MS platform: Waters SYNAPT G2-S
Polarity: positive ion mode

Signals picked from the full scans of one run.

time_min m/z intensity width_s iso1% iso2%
12.82 835.610 3.8e2 17 - -
12.82 701.413 3.4e2 28 - -
12.82 696.650 3.2e2 17 - -
12.83 998.762 5.3e2 17 - -
12.83 706.509 5.3e2 28 - -
12.83 728.602 4.9e2 17 - -
12.83 449.339 4.5e2 4 - -
12.83 570.457 4.4e2 48 - -
12.83 792.667 3.7e2 18 - -
12.83 788.571 3.6e2 24 - -
12.83 179.064 3.6e2 35 - -
12.83 540.380 3.4e2 14 - -
12.83 442.304 3.3e2 18 - -
12.83 776.581 3.3e2 11 - -
12.85 640.588 5.6e3 9 43 9
12.85 930.727 8.8e2 20 45 -
12.85 776.540 8.3e2 23 - -
12.85 666.602 7.6e2 16 - -
12.85 523.472 5.3e2 18 - -
12.85 677.470 5.1e2 16 - -
12.85 815.604 4.6e2 7 - -
12.85 790.599 4.1e2 17 - -
12.85 621.457 3.9e2 15 - -
12.85 418.264 3.5e2 38 - -
12.85 942.781 3.4e2 24 - -
12.85 283.174 3.2e2 12 - -
12.87 401.238 1.1e3 58 - -
12.87 689.529 5.2e2 14 - -
12.87 668.618 5.0e2 19 - -
12.87 719.529 3.6e2 11 - -
12.87 148.087 3.6e2 23 - -
12.87 165.114 3.2e2 13 - -
12.89 996.755 2.0e3 17 75 -
12.89 682.510 7.9e2 27 - -
12.89 226.216 5.1e2 5 - -
12.89 908.795 4.8e2 24 - -
12.89 748.558 4.3e2 10 - -
12.89 661.505 4.0e2 28 - -
12.89 814.611 3.9e2 9 - -
12.89 594.456 3.9e2 19 - -
